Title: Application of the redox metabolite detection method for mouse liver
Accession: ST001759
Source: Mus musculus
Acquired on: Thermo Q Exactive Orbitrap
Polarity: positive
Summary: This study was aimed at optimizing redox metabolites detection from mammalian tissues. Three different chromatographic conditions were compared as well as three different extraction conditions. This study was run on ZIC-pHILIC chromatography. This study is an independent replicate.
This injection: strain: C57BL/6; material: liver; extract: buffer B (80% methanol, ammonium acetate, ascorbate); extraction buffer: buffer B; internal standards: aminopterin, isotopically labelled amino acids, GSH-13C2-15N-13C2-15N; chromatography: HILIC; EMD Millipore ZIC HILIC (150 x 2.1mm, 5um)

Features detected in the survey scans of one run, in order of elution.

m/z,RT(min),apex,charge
226.099,2.54,1.5e5,-
656.582,2.54,8.6e4,-
226.071,2.54,8.3e4,-
179.044,2.54,5.0e4,-
354.285,2.54,4.7e4,-
256.054,2.57,8.7e4,-
207.038,2.57,8.0e4,-
212.149,2.57,6.8e4,-
211.070,2.57,6.7e4,-
219.095,2.57,5.9e4,-
845.525,2.57,4.4e4,-
274.201,2.59,9.7e4,-
823.757,2.59,6.5e4,-
163.086,2.62,1.1e5,-
141.066,2.62,1.1e5,-
518.432,2.62,7.5e4,-
159.149,2.62,4.6e4,-
229.154,2.62,4.2e4,-
252.123,2.62,3.9e4,-
260.076,2.64,1.0e5,-
235.169,2.64,7.9e4,-
254.075,2.64,5.5e4,-
174.112,2.67,5.2e4,-
265.179,2.67,5.0e4,-
221.096,2.69,9.1e4,-
244.091,2.69,8.7e4,-
388.393,2.69,6.1e4,-
834.753,2.69,6.1e4,-
740.675,2.69,4.4e4,-
782.722,2.69,3.9e4,-
903.820,2.72,1.5e5,-
252.078,2.72,1.4e5,-
255.065,2.72,7.3e4,-
570.457,2.72,6.8e4,-
252.107,2.72,6.0e4,-
614.483,2.72,4.8e4,-
621.439,2.72,4.6e4,-
334.338,2.72,4.0e4,-
665.465,2.72,3.7e4,-
229.031,2.74,1.5e5,-
848.768,2.74,1.2e5,-
460.269,2.74,9.4e4,-
221.036,2.74,8.9e4,-
193.041,2.74,8.1e4,-
900.800,2.74,7.8e4,1
808.737,2.74,6.9e4,1
657.585,2.74,4.8e4,-
308.279,2.74,4.6e4,-
601.523,2.74,4.5e4,-
246.097,2.74,4.1e4,-
518.322,2.74,3.9e4,-
355.284,2.74,3.9e4,-
159.157,2.74,3.9e4,-
768.705,2.74,3.9e4,-
250.188,2.74,3.8e4,-
269.095,2.77,8.7e4,-
138.091,2.80,1.0e5,-
588.446,2.80,3.4e4,-
838.782,2.82,6.3e4,-
170.045,2.82,4.8e4,-
821.741,2.82,4.2e4,-
397.152,2.82,4.0e4,-
825.772,2.82,3.7e4,-
256.073,2.85,1.3e5,-
258.070,2.85,4.9e4,-
533.387,2.85,4.0e4,-
225.196,2.85,2.8e4,-
196.154,2.87,9.1e4,-
422.097,2.87,6.6e4,-
370.432,2.87,3.4e4,-
409.183,2.90,1.5e5,-
402.131,2.90,1.3e5,-
404.128,2.90,4.7e4,-
933.864,2.90,3.7e4,-
74.113,2.90,3.1e4,-
931.851,2.92,1.2e5,-
316.211,2.92,1.2e5,-
836.768,2.92,8.0e4,-
244.081,2.92,5.3e4,-
171.076,2.92,5.0e4,-
244.190,2.92,5.0e4,-
155.118,2.92,4.6e4,-
846.751,2.92,3.6e4,-
306.300,2.92,3.5e4,-
220.182,2.92,3.4e4,-
188.055,2.95,4.1e4,-
155.154,2.95,3.8e4,-
173.119,2.95,3.6e4,-
107.070,2.95,3.6e4,-
149.060,2.95,3.4e4,-
298.096,3.00,7.2e4,-
169.097,3.00,6.5e4,-
285.200,3.00,4.2e4,-
355.116,3.02,5.1e4,-
291.253,3.02,4.0e4,-
185.201,3.02,3.8e4,-
139.112,3.05,3.1e4,-
159.040,3.07,1.0e5,-
137.071,3.07,6.3e4,-
247.107,3.07,4.8e4,-
865.803,3.07,3.5e4,-
151.112,3.07,3.2e4,-
191.066,3.10,1.2e5,-
190.050,3.10,4.7e4,-
426.210,3.10,4.4e4,-
160.901,3.10,4.2e4,-
685.616,3.10,3.8e4,-
178.036,3.10,3.6e4,-
907.848,3.10,3.4e4,-
176.055,3.10,3.4e4,-
253.191,3.12,1.2e5,-
294.170,3.12,4.7e4,-
305.160,3.12,3.6e4,-
116.071,3.12,3.6e4,-
312.167,3.15,7.7e4,-
417.040,3.15,7.0e4,-
304.212,3.15,5.4e4,-
322.258,3.15,5.0e4,-
510.311,3.15,4.6e4,-
101.060,3.15,4.5e4,-
284.331,3.15,4.5e4,-
118.086,3.15,4.4e4,-
616.477,3.15,4.4e4,-
682.597,3.15,3.6e4,-
198.112,3.15,3.6e4,-
115.123,3.15,3.0e4,-
573.491,3.17,1.3e5,-
123.018,3.17,1.2e5,-
849.772,3.17,7.8e4,-
157.061,3.17,6.2e4,-
875.788,3.17,6.1e4,-
520.436,3.17,6.0e4,-
326.378,3.17,5.2e4,-
305.303,3.17,4.9e4,-
611.184,3.17,4.1e4,-
99.055,3.17,3.6e4,-
174.992,3.17,3.4e4,-
143.040,3.20,3.8e4,-
421.321,3.20,3.6e4,-
225.196,3.20,3.3e4,-
90.055,3.22,1.0e5,-
684.612,3.22,7.2e4,-
435.300,3.22,6.9e4,-
203.139,3.22,5.7e4,-
476.321,3.22,5.5e4,-
170.118,3.22,5.4e4,-
119.060,3.22,4.8e4,-
169.134,3.22,4.4e4,-
454.066,3.22,4.0e4,-
232.169,3.22,3.7e4,-
154.050,3.25,1.6e5,-
438.092,3.25,1.5e5,-
130.086,3.25,1.5e5,-
123.020,3.25,1.3e5,-
123.049,3.25,1.1e5,-
123.092,3.25,1.0e5,-
79.041,3.25,8.2e4,-
80.049,3.25,7.9e4,-
170.092,3.25,7.6e4,-
98.984,3.25,5.9e4,-
136.039,3.25,5.8e4,-
358.201,3.25,5.3e4,-
141.102,3.25,4.8e4,-
244.154,3.25,4.5e4,-
250.188,3.25,4.3e4,-
240.142,3.25,4.3e4,-
123.062,3.27,1.3e5,-
440.089,3.27,5.8e4,-
96.044,3.27,3.8e4,-
253.180,3.27,3.5e4,-
120.066,3.30,1.2e5,-
146.081,3.30,6.5e4,-
161.092,3.30,5.4e4,-
629.553,3.30,4.0e4,-
447.347,3.32,1.5e5,-
234.097,3.32,1.0e5,-
165.013,3.32,4.9e4,-
74.060,3.32,4.3e4,-
102.055,3.35,5.9e4,-
290.159,3.35,4.3e4,-
315.071,3.35,3.8e4,-
220.182,3.35,3.3e4,-
414.095,3.35,3.2e4,-
144.927,3.37,1.6e5,-
251.090,3.37,7.4e4,-
236.998,3.37,6.3e4,-
226.144,3.37,5.3e4,-
214.253,3.37,4.6e4,-
178.036,3.37,3.4e4,-
336.105,3.37,3.0e4,-
337.143,3.37,2.5e4,-
427.117,3.40,1.3e5,-
600.520,3.40,9.5e4,-
269.095,3.40,8.3e4,-
188.092,3.40,6.0e4,-
907.848,3.40,5.2e4,-
837.771,3.40,5.2e4,-
712.644,3.40,4.8e4,-
738.660,3.40,4.3e4,-
846.752,3.40,4.0e4,-
174.076,3.40,3.7e4,-
233.149,3.40,3.6e4,-
839.786,3.40,3.2e4,-
252.159,3.40,3.1e4,-
357.282,3.40,3.0e4,-
177.091,3.40,3.0e4,-
319.284,3.40,2.5e4,-
178.123,3.42,1.5e5,-
477.398,3.42,4.5e4,-
360.129,3.42,4.1e4,-
242.223,3.42,3.4e4,-
417.376,3.42,3.0e4,-
710.628,3.42,2.9e4,-
772.583,3.42,2.9e4,-
780.707,3.42,2.8e4,-
449.294,3.45,4.8e4,-
273.253,3.45,3.5e4,-
242.284,3.45,3.3e4,-
154.086,3.45,2.8e4,-
186.185,3.47,3.0e4,-
139.050,3.50,1.5e5,-
145.985,3.50,2.9e4,-
121.040,3.52,1.5e5,-
862.784,3.52,6.7e4,1
271.074,3.52,6.3e4,-
171.186,3.52,6.0e4,-
809.741,3.52,4.3e4,-
72.081,3.52,3.1e4,-
332.999,3.52,2.9e4,-
115.123,3.52,2.5e4,-
203.066,3.55,5.0e4,-
299.095,3.55,4.1e4,-
304.212,3.55,3.9e4,-
116.071,3.55,3.3e4,-
231.072,3.57,1.3e5,-
353.160,3.57,1.1e5,-
188.067,3.57,7.7e4,-
137.071,3.57,3.9e4,-
211.169,3.57,3.5e4,-
758.220,3.57,3.5e4,-
125.096,3.57,3.4e4,-
326.125,3.60,8.9e4,-
272.060,3.60,7.9e4,-
458.130,3.60,3.4e4,-
277.015,3.60,3.3e4,-
411.179,3.60,2.8e4,-
343.130,3.62,8.1e4,-
208.082,3.62,7.5e4,-
901.804,3.62,6.3e4,-
248.124,3.62,5.5e4,-
156.040,3.62,5.3e4,-
766.690,3.62,4.7e4,-
510.311,3.62,4.2e4,-
222.097,3.62,4.1e4,-
334.338,3.62,3.7e4,-
233.174,3.62,3.7e4,-
187.071,3.62,3.4e4,-
115.075,3.62,3.3e4,-
188.055,3.65,1.3e5,-
246.961,3.65,1.2e5,-
169.061,3.65,7.1e4,-
252.969,3.65,5.3e4,-
231.134,3.65,4.5e4,-
268.943,3.65,3.3e4,-
157.134,3.65,3.3e4,-
319.138,3.65,3.2e4,-
241.082,3.65,3.1e4,-
247.226,3.65,2.9e4,-
767.538,3.65,2.6e4,-
143.040,3.65,2.5e4,-
149.071,3.67,8.4e4,-
174.992,3.67,3.8e4,-
72.081,3.67,3.4e4,-
139.112,3.67,3.4e4,-
117.139,3.67,3.3e4,-
926.813,3.67,2.9e4,-
879.819,3.70,6.7e4,1
160.901,3.70,3.5e4,-
665.465,3.70,2.9e4,-
285.200,3.70,2.7e4,-
792.706,3.72,4.4e4,-
452.394,3.72,3.7e4,-
850.784,3.75,1.3e5,1
877.803,3.75,1.1e5,-
796.737,3.75,7.4e4,1
628.551,3.75,6.6e4,-
297.144,3.75,5.8e4,-
488.301,3.75,5.7e4,-
116.071,3.75,4.2e4,-
865.802,3.75,4.1e4,-
186.185,3.75,3.3e4,-
410.186,3.75,3.3e4,-
142.086,3.77,9.2e4,-
377.145,3.77,7.7e4,-
95.060,3.77,5.1e4,-
127.087,3.77,4.9e4,-
115.112,3.77,4.2e4,-
159.149,3.77,3.6e4,-
417.376,3.77,3.1e4,-
226.097,3.77,2.9e4,-
496.421,3.77,2.9e4,-
898.782,3.77,2.7e4,-
741.524,3.77,2.3e4,-
85.028,3.80,4.8e4,-
173.119,3.80,4.6e4,-
253.179,3.83,4.0e4,-
280.105,3.83,2.5e4,-
232.150,3.85,1.7e5,1
232.166,3.85,5.2e4,-
197.154,3.85,2.9e4,-
853.801,3.85,2.6e4,-
232.142,3.88,1.0e5,-
240.102,3.88,6.4e4,-
821.741,3.88,3.9e4,-
172.141,3.88,3.2e4,-
229.154,3.88,3.1e4,-
780.706,3.88,2.8e4,-
185.117,3.88,2.6e4,-
115.123,3.88,2.5e4,-
437.345,3.90,1.2e5,-
822.753,3.90,1.1e5,-
118.123,3.90,9.0e4,-
906.844,3.90,9.0e4,-
810.752,3.90,6.2e4,-
221.003,3.90,4.7e4,-
156.948,3.90,3.8e4,-
173.081,3.90,3.4e4,-
144.102,3.90,3.2e4,-
478.389,3.90,2.6e4,-
279.180,3.90,2.3e4,-
314.147,3.90,2.3e4,-
866.812,3.93,2.4e4,-
232.145,3.95,9.4e4,-
874.784,3.95,9.2e4,-
432.387,3.95,3.5e4,-
186.149,3.95,3.4e4,-
212.102,3.98,1.1e5,-
150.076,3.98,5.0e4,-
132.102,3.98,4.2e4,-
612.182,3.98,2.8e4,-
127.050,3.98,2.2e4,-
74.060,4.00,3.3e4,-
155.081,4.00,2.7e4,-
274.975,4.03,1.3e5,-
400.968,4.03,3.6e4,-
926.814,4.03,3.2e4,-
290.949,4.05,8.0e4,-
164.956,4.05,7.9e4,-
189.123,4.05,6.2e4,-
332.005,4.05,2.7e4,-
346.310,4.05,2.7e4,-
811.756,4.05,2.5e4,-
814.627,4.05,2.5e4,-
148.982,4.08,1.4e5,-
181.090,4.10,4.1e4,-
118.069,4.10,3.0e4,-
928.832,4.13,6.5e4,-
296.135,4.13,3.7e4,-
626.534,4.13,3.1e4,-
245.113,4.15,4.3e4,-
654.566,4.15,4.2e4,-
233.174,4.15,4.0e4,-
426.210,4.15,3.8e4,-
269.100,4.15,3.3e4,-
277.237,4.15,3.2e4,-
483.408,4.15,3.0e4,-
177.091,4.15,2.3e4,-
134.027,4.18,1.4e5,-
251.077,4.18,1.2e5,-
864.799,4.18,6.6e4,-
588.447,4.18,5.3e4,-
404.236,4.18,3.9e4,-
275.258,4.18,3.6e4,-
198.113,4.18,3.3e4,-
169.122,4.18,3.1e4,-
229.199,4.18,2.9e4,-
314.146,4.18,2.8e4,-
159.138,4.18,2.5e4,-
137.046,4.20,1.1e5,-
708.486,4.20,4.6e4,-
219.134,4.20,3.7e4,-
107.070,4.20,3.6e4,-
206.048,4.20,3.5e4,-
260.160,4.20,3.2e4,-
372.065,4.23,7.8e4,-
852.798,4.23,6.7e4,-
202.107,4.23,5.3e4,-
768.705,4.23,4.6e4,-
933.864,4.23,4.3e4,-
282.982,4.23,4.2e4,-
252.159,4.23,4.1e4,-
782.721,4.23,3.7e4,-
99.055,4.23,3.7e4,-
439.382,4.23,3.6e4,-
781.554,4.23,3.3e4,-
815.697,4.23,3.2e4,-
490.401,4.23,3.1e4,-
262.176,4.23,2.9e4,-
256.175,4.23,2.6e4,-
425.364,4.23,2.5e4,-
